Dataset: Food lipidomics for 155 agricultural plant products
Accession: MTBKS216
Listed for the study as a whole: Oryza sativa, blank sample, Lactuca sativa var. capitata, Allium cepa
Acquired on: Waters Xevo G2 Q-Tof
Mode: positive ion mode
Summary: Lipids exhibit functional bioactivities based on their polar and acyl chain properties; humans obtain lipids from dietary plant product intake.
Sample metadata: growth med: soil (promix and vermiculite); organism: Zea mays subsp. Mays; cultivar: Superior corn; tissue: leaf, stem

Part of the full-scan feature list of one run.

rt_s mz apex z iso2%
225 171.147 1.0e3 - -
225 121.120 6.2e2 - -
227 809.534 1.9e3 - -
227 800.587 1.1e3 - -
227 119.092 6.8e2 - -
231 816.515 1.4e3 - -
238 761.519 2.2e3 - -
238 851.590 9.0e2 - -
242 804.526 1.1e3 - -
246 826.579 1.5e3 - -
248 599.510 1.5e3 - -
248 904.545 8.5e2 - -
251 776.574 1.5e3 - -
253 425.800 1.5e3 - -
253 946.650 1.1e3 - -
253 763.514 8.8e2 - -
255 184.073 2.2e3 - -
255 444.410 5.9e2 - -
257 903.557 9.7e2 - -
257 924.512 5.2e2 - -
259 753.537 1.8e3 - -
259 720.541 1.6e3 - -
261 748.602 1.3e3 - -
263 789.540 1.4e3 - -
263 950.628 1.4e3 - -
263 228.199 9.8e2 - -
263 888.634 8.3e2 - -
263 949.571 5.9e2 - -
265 413.801 2.1e3 - -
265 171.148 1.8e3 - -
265 601.420 5.4e2 - -
267 746.580 1.9e3 - -
267 427.378 1.4e3 - -
267 251.190 1.3e3 - -
267 741.518 8.9e2 - -
269 715.510 1.9e3 - -
269 393.280 1.5e3 - -
269 765.604 1.3e3 - -
269 241.204 1.1e3 - -
269 129.103 9.0e2 - -
269 904.578 8.3e2 - -
269 444.406 7.3e2 - -
271 903.562 1.8e3 - -
271 814.546 9.0e2 - -
273 776.588 7.6e2 - -
275 801.641 2.1e3 - -
275 886.514 7.2e2 - -
277 568.423 1.2e3 - -
279 844.649 1.9e3 - -
279 789.509 9.3e2 - -
281 810.582 1.0e3 - -
283 808.575 2.1e3 - -
283 797.634 2.0e3 - -
283 1084.776 1.0e3 - -
285 938.689 2.0e3 - -
285 420.319 1.5e3 - -
285 597.484 1.2e3 - -
287 620.525 1.6e3 - -
287 338.341 7.0e2 - -
287 371.319 6.5e2 - -
290 763.611 2.0e3 - -
290 680.595 1.5e3 - -
290 874.523 1.3e3 - -
290 716.518 9.6e2 - -
290 139.049 6.5e2 - -
292 875.528 2.2e3 - -
292 876.529 2.2e3 - -
292 798.665 1.9e3 - -
292 766.639 1.7e3 - -
292 228.194 1.5e3 - -
292 121.123 1.4e3 - -
292 129.103 1.3e3 - -
292 279.157 1.1e3 - -
292 251.186 1.0e3 - -
292 151.076 9.6e2 - -
292 114.092 8.1e2 - -
292 179.069 6.1e2 - -
292 167.033 5.5e2 - -
292 235.175 5.4e2 - -
294 767.620 1.9e3 - -
294 803.625 1.2e3 - -
294 611.556 7.6e2 - -
294 309.231 4.8e2 - -
296 715.516 1.0e3 - -
296 920.595 7.8e2 - -
296 810.610 6.9e2 - -
297 854.614 1.6e3 1 -
297 747.598 1.4e3 - -
297 765.623 9.9e2 - -
297 919.553 6.3e2 - -
297 686.554 5.0e2 - -
299 748.607 1.6e3 - -
299 677.571 1.3e3 - -
299 843.651 1.3e3 - -
299 761.622 1.0e3 - -
299 839.607 8.4e2 - -
299 958.727 6.8e2 - -
299 399.340 6.3e2 - -
299 715.486 5.6e2 - -
301 662.566 1.7e3 - -
